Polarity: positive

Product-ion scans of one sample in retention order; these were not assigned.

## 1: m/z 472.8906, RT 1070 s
197.023 87 / 200.952 999 / 200.968 319 / 200.982 95 / 216.924 74 / 225.053 200 / 226.951 251 / 238.894 82 / 294.918 69 / 336.927 172 / 336.967 74 / 361.022 78 / 379.020 71 / 414.260 72

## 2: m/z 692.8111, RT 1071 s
200.953 248 / 216.922 245 / 225.051 472 / 226.950 999 / 226.967 245 / 288.921 112 / 354.886 111 / 395.002 107 / 420.888 147 / 422.885 94 / 430.917 158 / 444.995 95 / 488.870 122 / 556.853 107

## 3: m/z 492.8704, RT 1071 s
200.953 235 / 206.125 128 / 218.925 134 / 220.933 228 / 225.050 137 / 226.952 999 / 283.177 131 / 288.921 691 / 301.925 131 / 346.964 134 / 356.904 146 / 394.999 137 / 419.357 143 / 444.977 149

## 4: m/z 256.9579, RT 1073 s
196.030 363 / 199.096 818 / 199.147 818 / 212.204 696 / 214.940 696 / 218.179 454 / 225.123 818 / 240.124 999 / 241.188 787 / 241.852 303 / 243.204 727 / 254.905 394 / 255.086 727 / 255.154 908

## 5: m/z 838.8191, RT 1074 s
200.953 48 / 216.919 55 / 225.051 125 / 226.952 999 / 226.967 177 / 227.000 43 / 227.959 68 / 361.027 127 / 362.927 192 / 430.909 138 / 498.903 73 / 566.891 173 / 634.871 101 / 702.870 124

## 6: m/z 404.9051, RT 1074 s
200.955 999 / 222.894 171 / 227.098 233 / 236.111 176 / 268.109 295 / 269.059 171 / 271.177 186 / 291.042 191 / 324.356 191 / 339.031 781 / 371.346 171 / 379.030 383 / 380.028 197 / 385.980 171

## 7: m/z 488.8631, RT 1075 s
200.954 82 / 216.924 222 / 216.946 92 / 225.049 170 / 226.950 999 / 272.970 107 / 277.164 69 / 284.958 111 / 284.993 113 / 293.042 105 / 332.990 76 / 352.894 97 / 361.041 109 / 430.846 78

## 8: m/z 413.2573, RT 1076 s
210.978 279 / 222.928 192 / 224.873 261 / 225.053 227 / 226.956 999 / 301.145 471 / 319.278 192 / 345.078 523 / 346.049 203 / 351.266 221 / 370.977 197 / 387.992 261 / 411.342 436 / 411.363 232

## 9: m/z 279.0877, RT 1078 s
201.047 999 / 202.045 251 / 203.072 338 / 204.031 87 / 211.079 104 / 216.090 87 / 217.091 94 / 219.058 648 / 219.070 185 / 224.045 97 / 245.067 101 / 247.033 132 / 250.178 101 / 250.198 104

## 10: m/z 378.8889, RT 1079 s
195.119 295 / 204.080 226 / 208.884 178 / 218.868 142 / 219.895 194 / 232.073 182 / 236.875 202 / 252.893 146 / 278.915 154 / 295.925 166 / 296.937 210 / 322.947 150 / 337.975 999 / 361.311 198

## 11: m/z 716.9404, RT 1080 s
200.950 234 / 225.053 181 / 226.952 999 / 226.967 210 / 227.956 172 / 242.926 126 / 294.932 79 / 306.901 129 / 361.023 196 / 362.922 88 / 442.876 143 / 446.884 88 / 487.832 94 / 492.905 75

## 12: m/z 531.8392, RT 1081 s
198.957 214 / 200.954 227 / 225.054 326 / 226.955 999 / 318.796 271 / 326.899 239 / 329.214 319 / 336.807 246 / 361.023 278 / 362.927 319 / 362.942 281 / 381.803 207 / 471.802 488 / 489.807 290

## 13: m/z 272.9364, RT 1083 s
198.067 213 / 201.151 270 / 207.080 205 / 212.090 188 / 214.076 229 / 218.186 229 / 219.171 205 / 225.050 999 / 225.070 197 / 225.082 205 / 226.218 565 / 254.121 254 / 254.248 221 / 255.176 377

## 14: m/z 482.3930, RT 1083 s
213.010 151 / 216.922 278 / 225.061 244 / 226.951 999 / 226.995 200 / 232.904 166 / 250.913 171 / 275.935 180 / 278.964 292 / 283.174 624 / 283.189 366 / 287.026 166 / 394.891 156 / 432.235 185

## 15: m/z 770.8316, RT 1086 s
216.928 59 / 226.951 999 / 226.972 115 / 267.918 63 / 267.936 51 / 294.920 61 / 334.938 59 / 362.917 175 / 430.916 173 / 431.923 63 / 498.901 187 / 566.887 106 / 634.877 62 / 702.865 70

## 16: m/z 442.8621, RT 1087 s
209.980 186 / 216.899 326 / 226.951 999 / 232.907 216 / 234.901 296 / 236.926 166 / 238.903 351 / 247.169 196 / 273.241 171 / 306.853 231 / 306.899 442 / 344.983 261 / 393.026 261 / 441.292 176

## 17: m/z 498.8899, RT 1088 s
216.920 34 / 225.053 161 / 225.069 74 / 225.086 33 / 226.953 999 / 227.955 37 / 283.177 60 / 293.047 34 / 294.943 65 / 361.030 111 / 362.926 59 / 430.899 39

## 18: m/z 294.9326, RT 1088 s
196.914 111 / 201.107 118 / 203.072 325 / 203.109 118 / 203.181 103 / 208.881 118 / 220.089 118 / 225.054 575 / 226.057 289 / 226.955 999 / 227.052 157 / 236.083 103 / 243.978 103 / 263.255 118

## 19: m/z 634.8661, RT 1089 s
198.955 55 / 225.051 202 / 226.058 57 / 226.951 999 / 226.984 92 / 268.903 51 / 300.899 72 / 362.926 395 / 362.955 54 / 363.931 70 / 430.914 337 / 431.918 54 / 498.907 100 / 503.760 51

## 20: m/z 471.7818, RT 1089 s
200.953 999 / 208.883 199 / 225.053 228 / 226.949 559 / 258.954 112 / 266.910 190 / 269.870 157 / 294.922 408 / 295.917 157 / 318.185 112 / 320.784 135 / 352.888 145 / 404.878 141 / 469.325 296

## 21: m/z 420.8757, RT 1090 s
204.957 170 / 216.924 456 / 221.140 119 / 226.045 119 / 226.951 999 / 274.930 206 / 284.952 210 / 287.275 135 / 294.941 127 / 301.981 139 / 322.965 218 / 345.041 163 / 355.862 127 / 392.034 139

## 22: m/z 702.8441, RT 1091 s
200.951 78 / 226.951 999 / 268.898 87 / 306.894 95 / 312.889 63 / 362.916 145 / 362.932 199 / 400.902 68 / 430.914 623 / 431.924 100 / 498.882 118 / 498.900 143 / 530.862 60 / 566.893 101

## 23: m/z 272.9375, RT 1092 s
197.131 749 / 203.000 213 / 207.091 287 / 211.066 204 / 219.057 204 / 225.051 999 / 225.063 435 / 225.116 351 / 227.052 185 / 228.103 268 / 237.178 324 / 255.174 194 / 256.265 527 / 271.205 379

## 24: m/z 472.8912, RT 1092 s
200.950 999 / 207.878 109 / 208.884 212 / 226.948 391 / 236.916 106 / 254.937 95 / 280.895 106 / 294.922 901 / 322.938 100 / 340.891 98 / 347.928 100 / 375.321 98 / 408.790 142 / 413.263 206

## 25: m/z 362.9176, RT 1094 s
218.872 115 / 219.876 104 / 225.056 251 / 225.084 111 / 225.911 165 / 226.948 999 / 226.981 279 / 251.041 111 / 251.170 154 / 260.888 186 / 294.875 118 / 312.905 107 / 327.235 107 / 347.719 107

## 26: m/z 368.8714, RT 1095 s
214.985 111 / 224.882 80 / 230.033 69 / 232.909 999 / 238.101 78 / 242.972 69 / 244.954 75 / 245.121 313 / 245.146 80 / 297.119 78 / 300.888 164 / 300.901 162 / 311.150 73 / 367.249 82

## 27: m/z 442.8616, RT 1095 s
226.948 446 / 226.983 277 / 236.043 277 / 238.918 268 / 276.945 277 / 300.947 303 / 306.845 571 / 306.859 464 / 306.897 999 / 324.229 277 / 331.962 312 / 359.867 455 / 363.231 285 / 368.978 339

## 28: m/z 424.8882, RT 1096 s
203.073 187 / 220.936 194 / 220.954 90 / 239.147 521 / 245.121 999 / 245.166 74 / 246.129 104 / 263.128 106 / 286.921 92 / 288.922 328 / 290.863 93 / 290.922 106 / 311.004 70 / 358.162 123

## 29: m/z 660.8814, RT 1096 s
226.950 999 / 238.899 146 / 238.928 135 / 242.924 193 / 293.237 131 / 362.871 204 / 396.901 190 / 463.857 146 / 468.850 182 / 479.841 168 / 534.806 139 / 590.778 150 / 591.796 131 / 592.909 222

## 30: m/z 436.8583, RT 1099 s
226.949 113 / 232.905 745 / 239.149 999 / 248.968 103 / 270.948 96 / 288.195 86 / 300.897 604 / 305.139 129 / 306.138 115 / 322.886 283 / 322.919 89 / 377.907 141 / 406.847 91 / 406.863 105

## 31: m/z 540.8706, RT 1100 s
200.954 999 / 225.059 451 / 226.948 964 / 268.938 534 / 270.981 395 / 327.187 465 / 327.200 950 / 330.842 680 / 335.025 583 / 336.927 694 / 404.919 375 / 409.799 361 / 487.798 375 / 487.816 416

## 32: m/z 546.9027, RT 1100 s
226.951 954 / 280.868 397 / 295.812 243 / 305.144 726 / 312.798 236 / 318.788 355 / 323.145 393 / 330.816 273 / 336.805 999 / 381.802 236 / 426.873 292 / 471.789 277 / 479.230 288 / 489.810 584

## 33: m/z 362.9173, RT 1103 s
210.910 261 / 218.870 423 / 218.919 270 / 220.887 297 / 224.942 279 / 225.055 414 / 226.893 603 / 226.949 999 / 236.912 270 / 252.878 261 / 268.961 297 / 294.883 612 / 300.883 270 / 306.930 279

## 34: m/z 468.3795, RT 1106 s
208.884 359 / 226.889 387 / 226.953 295 / 262.928 260 / 283.172 999 / 283.176 929 / 294.914 591 / 325.236 239 / 336.805 281 / 411.920 253 / 413.257 324 / 444.910 289 / 451.278 260 / 451.323 310

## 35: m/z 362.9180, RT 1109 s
199.883 182 / 208.883 479 / 220.905 270 / 225.923 196 / 226.895 236 / 226.951 999 / 226.966 338 / 240.951 216 / 241.179 189 / 248.868 216 / 286.692 203 / 294.867 263 / 295.980 196 / 309.901 223

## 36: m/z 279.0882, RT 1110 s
200.030 142 / 201.033 124 / 201.048 657 / 202.057 151 / 202.996 191 / 218.141 133 / 219.058 999 / 220.035 133 / 222.921 138 / 236.064 124 / 238.052 151 / 245.007 124 / 250.171 129 / 260.095 138

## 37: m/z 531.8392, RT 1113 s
198.957 539 / 226.950 233 / 232.905 211 / 262.927 244 / 294.917 288 / 296.806 226 / 306.856 255 / 318.797 259 / 335.925 284 / 381.803 277 / 398.826 303 / 471.792 561 / 489.794 211 / 489.811 999

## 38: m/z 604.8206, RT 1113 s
198.962 337 / 206.912 250 / 226.958 999 / 262.917 304 / 267.923 342 / 281.908 266 / 288.911 288 / 288.926 271 / 306.858 239 / 398.905 250 / 420.455 244 / 471.796 364 / 536.858 999 / 536.953 266

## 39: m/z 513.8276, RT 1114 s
208.885 424 / 226.953 340 / 267.923 318 / 294.826 335 / 318.789 441 / 327.198 865 / 330.813 391 / 336.796 424 / 379.807 385 / 381.802 999 / 424.836 352 / 426.808 586 / 471.809 725 / 489.806 876

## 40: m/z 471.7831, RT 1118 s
200.953 778 / 208.887 507 / 222.863 266 / 224.888 236 / 226.893 458 / 251.863 236 / 281.907 502 / 282.915 266 / 283.176 433 / 294.917 999 / 294.926 900 / 295.925 236 / 308.904 246 / 413.260 226

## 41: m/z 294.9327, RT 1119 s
195.120 259 / 197.884 259 / 203.079 259 / 215.054 268 / 221.124 259 / 226.942 389 / 226.954 999 / 227.126 305 / 233.922 259 / 237.871 296 / 238.108 296 / 246.171 296 / 263.081 314 / 293.093 278

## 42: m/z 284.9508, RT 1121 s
198.955 615 / 199.047 999 / 199.145 595 / 208.952 461 / 213.130 519 / 214.931 500 / 215.953 672 / 223.029 480 / 223.093 461 / 246.175 711 / 252.902 500 / 258.026 461 / 267.197 480 / 283.121 500

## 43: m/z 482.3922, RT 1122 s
226.952 269 / 264.105 81 / 283.172 999 / 283.213 218 / 284.178 322 / 308.805 84 / 331.918 84 / 331.935 81 / 333.149 81 / 384.933 84 / 415.193 89 / 442.807 101 / 466.093 89 / 471.815 86

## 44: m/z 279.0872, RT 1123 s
196.001 195 / 196.005 353 / 196.009 235 / 201.047 999 / 202.049 184 / 203.069 184 / 219.059 533 / 220.042 176 / 220.937 121 / 221.044 110 / 221.142 154 / 221.956 110 / 235.918 140 / 259.069 110

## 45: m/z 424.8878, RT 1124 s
220.934 979 / 226.950 332 / 239.152 999 / 240.150 248 / 273.228 152 / 275.111 132 / 288.924 364 / 288.939 180 / 288.972 228 / 290.930 152 / 331.917 276 / 337.882 172 / 345.898 136 / 375.757 136

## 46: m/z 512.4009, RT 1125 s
226.952 999 / 267.917 479 / 268.952 406 / 276.811 414 / 314.818 430 / 327.195 975 / 331.918 430 / 336.798 439 / 374.841 487 / 399.798 414 / 426.801 528 / 467.838 455 / 471.803 422 / 489.798 641

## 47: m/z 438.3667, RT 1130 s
195.119 104 / 195.123 141 / 205.049 69 / 226.951 90 / 232.902 131 / 239.150 999 / 304.970 102 / 324.832 90 / 335.999 63 / 372.900 84 / 377.909 145 / 381.939 88 / 397.866 100 / 406.921 65

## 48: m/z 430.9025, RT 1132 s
226.949 999 / 226.966 223 / 226.988 175 / 247.231 57 / 294.879 230 / 304.885 61 / 324.941 61 / 340.951 81 / 362.866 118 / 362.963 66 / 363.859 65 / 390.904 65 / 393.915 65 / 415.267 90

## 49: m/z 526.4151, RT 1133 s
226.945 223 / 226.957 390 / 239.174 163 / 268.918 227 / 318.841 171 / 327.204 999 / 327.225 159 / 336.928 235 / 362.843 187 / 463.856 227 / 465.934 147 / 467.869 155 / 485.807 183 / 523.608 167

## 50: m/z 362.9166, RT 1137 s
216.894 307 / 226.897 282 / 226.949 999 / 226.964 435 / 230.899 341 / 236.240 282 / 249.888 384 / 251.129 307 / 252.922 273 / 254.977 734 / 294.871 512 / 302.175 273 / 304.887 282 / 360.215 273

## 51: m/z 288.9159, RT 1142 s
199.065 252 / 205.196 209 / 207.148 261 / 209.113 191 / 215.115 209 / 216.953 209 / 220.903 278 / 220.932 999 / 220.946 191 / 227.262 209 / 229.010 252 / 235.202 278 / 270.276 235 / 271.082 252

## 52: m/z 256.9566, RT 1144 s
194.993 999 / 195.120 899 / 198.996 500 / 202.872 549 / 207.135 724 / 215.023 799 / 224.143 524 / 225.112 599 / 226.176 849 / 228.936 574 / 236.985 699 / 240.279 649 / 254.952 824 / 255.076 549

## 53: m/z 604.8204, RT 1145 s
200.951 999 / 200.954 822 / 220.944 442 / 226.956 884 / 302.875 300 / 313.739 371 / 365.812 433 / 413.214 300 / 428.811 460 / 442.833 354 / 444.797 583 / 497.775 424 / 531.800 327 / 536.852 380

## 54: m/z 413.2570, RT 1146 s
197.004 330 / 220.933 330 / 226.953 473 / 271.155 722 / 276.903 392 / 278.893 999 / 292.077 285 / 293.182 285 / 306.865 401 / 312.961 321 / 317.940 579 / 337.929 339 / 343.129 464 / 350.939 312

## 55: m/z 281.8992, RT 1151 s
197.940 127 / 202.051 141 / 213.009 160 / 217.005 141 / 223.077 132 / 223.933 137 / 232.071 141 / 239.044 170 / 241.959 189 / 250.169 288 / 250.184 302 / 266.124 137 / 279.110 146 / 280.096 999

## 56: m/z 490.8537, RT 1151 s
210.917 282 / 220.936 404 / 247.079 252 / 257.082 297 / 272.947 297 / 288.927 999 / 353.839 320 / 354.893 366 / 356.908 465 / 386.875 397 / 389.003 297 / 402.689 275 / 427.835 313 / 475.156 420

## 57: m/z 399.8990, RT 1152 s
194.951 205 / 226.902 199 / 254.895 346 / 262.922 999 / 263.951 192 / 277.169 192 / 302.875 275 / 303.935 410 / 331.922 480 / 335.267 205 / 335.710 256 / 347.858 243 / 356.023 230 / 363.987 205

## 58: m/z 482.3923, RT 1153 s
194.936 122 / 226.951 144 / 238.236 107 / 251.866 85 / 261.906 102 / 278.895 158 / 283.174 999 / 283.201 115 / 284.233 127 / 291.201 97 / 293.812 95 / 314.846 102 / 345.053 93 / 439.928 117

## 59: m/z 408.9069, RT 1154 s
195.124 999 / 218.869 227 / 226.942 236 / 250.166 177 / 261.851 164 / 272.943 340 / 273.947 154 / 279.923 154 / 355.830 200 / 363.926 368 / 380.873 200 / 406.330 200 / 407.236 204 / 407.289 304

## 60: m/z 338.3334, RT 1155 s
205.194 634 / 208.885 594 / 212.208 486 / 213.929 418 / 215.897 500 / 216.854 405 / 231.973 418 / 246.978 405 / 251.230 486 / 254.892 662 / 254.995 445 / 299.096 513 / 303.168 432 / 338.332 999

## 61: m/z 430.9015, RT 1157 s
226.950 999 / 227.952 57 / 229.216 57 / 242.147 61 / 293.140 61 / 293.943 73 / 294.879 118 / 295.062 61 / 313.907 84 / 314.921 90 / 323.868 75 / 395.899 57 / 411.995 57 / 415.254 62

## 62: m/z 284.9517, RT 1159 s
195.995 856 / 201.012 737 / 209.113 713 / 218.129 690 / 221.181 737 / 227.003 999 / 227.202 713 / 249.240 737 / 251.087 690 / 251.196 761 / 252.134 690 / 253.068 737 / 254.973 761 / 269.280 904

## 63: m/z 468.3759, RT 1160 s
194.936 263 / 220.934 415 / 226.944 268 / 239.153 236 / 245.129 156 / 262.928 522 / 270.952 201 / 283.172 999 / 288.920 343 / 334.903 147 / 336.819 156 / 367.184 165 / 412.843 152 / 450.329 152

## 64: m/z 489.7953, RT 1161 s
200.955 302 / 220.936 641 / 225.060 449 / 226.949 999 / 255.007 321 / 286.964 348 / 288.917 403 / 353.837 339 / 356.917 293 / 363.839 312 / 420.973 312 / 430.848 422 / 474.135 467 / 475.142 641

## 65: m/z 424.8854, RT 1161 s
195.126 125 / 200.145 115 / 204.915 115 / 220.937 999 / 226.941 131 / 239.152 647 / 244.870 163 / 288.921 605 / 288.943 186 / 300.898 163 / 306.873 131 / 306.906 125 / 338.862 109 / 405.329 115

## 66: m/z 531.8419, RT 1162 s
200.957 434 / 226.950 999 / 242.923 478 / 288.928 434 / 313.925 504 / 330.825 469 / 435.363 443 / 446.832 400 / 470.805 400 / 471.766 495 / 471.808 582 / 472.854 452 / 489.809 704 / 490.810 408

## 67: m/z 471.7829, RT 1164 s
200.949 999 / 208.890 496 / 226.890 392 / 226.949 759 / 281.912 527 / 283.182 424 / 294.926 847 / 294.945 431 / 367.873 384 / 404.853 352 / 413.264 823 / 413.277 392 / 443.104 519 / 469.321 647

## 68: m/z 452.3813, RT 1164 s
239.147 999 / 240.158 197 / 272.974 271 / 273.884 162 / 286.840 202 / 313.200 162 / 354.948 231 / 381.010 202 / 382.772 177 / 385.180 207 / 391.223 290 / 408.656 167 / 410.828 192 / 419.326 157

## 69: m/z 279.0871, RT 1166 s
201.046 260 / 202.048 24 / 202.994 44 / 203.064 28 / 205.021 25 / 212.972 27 / 213.110 24 / 217.043 25 / 219.058 161 / 219.177 29 / 220.059 38 / 229.195 29 / 234.029 36 / 279.091 999

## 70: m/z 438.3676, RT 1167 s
226.962 113 / 232.906 265 / 236.906 86 / 239.150 999 / 239.167 158 / 239.180 111 / 240.155 108 / 254.902 71 / 294.302 83 / 300.892 173 / 303.907 96 / 342.915 88 / 363.948 88 / 382.895 77

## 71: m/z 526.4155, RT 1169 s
198.960 131 / 226.952 259 / 256.965 161 / 288.922 134 / 306.860 104 / 327.199 999 / 395.016 122 / 403.802 122 / 428.889 137 / 473.893 131 / 509.420 134 / 510.247 113 / 523.592 149 / 526.421 125

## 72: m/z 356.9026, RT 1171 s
213.197 244 / 220.934 999 / 220.953 235 / 222.983 244 / 240.996 268 / 254.947 268 / 269.099 244 / 269.217 235 / 288.921 536 / 290.922 252 / 297.972 252 / 316.895 227 / 338.363 292 / 341.369 227

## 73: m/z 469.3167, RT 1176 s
217.876 266 / 226.952 690 / 262.926 310 / 274.946 430 / 283.174 999 / 288.919 380 / 292.928 323 / 298.882 272 / 331.924 430 / 334.910 297 / 371.874 272 / 400.915 272 / 409.793 323 / 451.382 329

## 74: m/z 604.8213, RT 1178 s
226.952 999 / 233.910 145 / 242.922 259 / 398.901 202 / 414.846 145 / 451.785 148 / 459.280 123 / 469.883 139 / 485.838 129 / 489.872 129 / 508.785 135 / 536.847 158 / 537.857 142 / 538.903 145

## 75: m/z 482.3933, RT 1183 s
195.110 95 / 226.953 140 / 228.172 109 / 262.917 140 / 278.885 93 / 283.173 999 / 284.179 207 / 304.943 87 / 326.861 87 / 398.776 93 / 409.308 114 / 422.857 106 / 452.921 204 / 479.919 111

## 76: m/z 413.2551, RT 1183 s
226.895 621 / 226.951 515 / 253.120 515 / 261.079 484 / 271.896 484 / 278.893 605 / 288.916 545 / 292.182 500 / 315.952 651 / 331.927 999 / 336.895 560 / 338.841 772 / 352.152 560 / 363.237 515

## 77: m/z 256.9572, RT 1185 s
194.985 307 / 196.967 461 / 197.064 666 / 199.003 794 / 205.944 512 / 207.077 692 / 209.016 615 / 210.084 768 / 219.209 743 / 221.185 615 / 223.058 948 / 223.095 615 / 233.999 794 / 242.012 999

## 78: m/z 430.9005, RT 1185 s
205.194 61 / 226.953 999 / 226.966 313 / 294.883 146 / 294.936 81 / 306.863 63 / 312.899 59 / 317.970 63 / 320.929 101 / 328.879 61 / 335.955 63 / 347.828 63 / 355.928 70 / 428.751 101

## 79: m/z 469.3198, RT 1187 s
200.952 217 / 226.952 150 / 236.911 105 / 252.888 105 / 262.925 120 / 283.175 999 / 322.930 111 / 334.018 102 / 335.096 126 / 336.925 150 / 355.904 178 / 394.876 123 / 459.950 105 / 467.212 153

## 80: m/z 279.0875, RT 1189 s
195.009 139 / 195.997 214 / 201.047 999 / 201.059 307 / 202.995 400 / 204.942 125 / 205.016 164 / 211.869 111 / 219.057 507 / 219.068 282 / 220.928 178 / 220.935 178 / 223.148 114 / 236.038 139

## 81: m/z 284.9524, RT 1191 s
206.067 565 / 214.962 434 / 221.190 603 / 223.113 471 / 227.976 452 / 234.151 584 / 242.119 565 / 242.955 565 / 245.981 415 / 251.205 999 / 256.871 509 / 268.038 434 / 283.124 528 / 283.191 565

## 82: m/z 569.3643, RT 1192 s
198.960 116 / 226.951 999 / 267.925 137 / 294.938 176 / 308.931 158 / 362.924 148 / 371.226 280 / 430.842 186 / 436.846 119 / 456.914 124 / 471.800 248 / 487.805 127 / 498.845 127 / 553.436 150

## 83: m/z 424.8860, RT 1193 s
195.124 119 / 210.921 101 / 218.917 121 / 220.085 89 / 220.935 999 / 222.885 99 / 239.151 468 / 239.168 137 / 288.924 835 / 323.838 99 / 328.913 139 / 328.955 137 / 331.919 164 / 356.920 147

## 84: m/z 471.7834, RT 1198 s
200.951 999 / 215.911 238 / 218.866 222 / 226.895 344 / 226.955 650 / 254.888 307 / 284.174 206 / 294.916 507 / 320.782 285 / 330.810 423 / 355.921 227 / 381.803 317 / 469.334 507 / 469.895 270

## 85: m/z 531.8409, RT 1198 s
208.883 155 / 226.895 227 / 318.797 327 / 330.812 155 / 336.804 710 / 381.789 171 / 381.803 199 / 426.800 231 / 453.785 341 / 471.797 880 / 471.828 223 / 487.819 247 / 489.803 999 / 490.807 193

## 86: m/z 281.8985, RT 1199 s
199.044 113 / 201.042 125 / 202.053 527 / 205.021 113 / 211.117 125 / 213.074 134 / 221.144 113 / 222.974 159 / 250.178 347 / 255.960 117 / 267.144 130 / 279.094 230 / 279.173 117 / 280.098 999

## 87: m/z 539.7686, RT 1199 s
226.950 999 / 268.909 256 / 280.774 243 / 288.916 359 / 293.935 250 / 316.863 269 / 327.207 756 / 330.833 327 / 330.845 532 / 336.926 538 / 419.787 224 / 485.812 352 / 487.803 391 / 513.884 346

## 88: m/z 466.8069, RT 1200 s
194.932 114 / 197.124 135 / 226.953 142 / 262.932 169 / 283.176 999 / 284.169 221 / 330.906 228 / 334.867 114 / 340.964 121 / 344.845 111 / 352.918 124 / 400.116 111 / 413.376 156 / 422.795 173

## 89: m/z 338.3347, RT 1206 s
194.936 254 / 195.019 263 / 200.962 281 / 206.954 272 / 240.231 272 / 248.882 281 / 249.888 263 / 254.890 481 / 283.949 263 / 296.296 281 / 298.916 291 / 305.137 999 / 309.911 272 / 321.314 336

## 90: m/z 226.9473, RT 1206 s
196.924 290 / 196.939 967 / 197.045 741 / 198.966 806 / 198.996 806 / 209.082 709 / 210.186 451 / 211.057 999 / 214.924 677
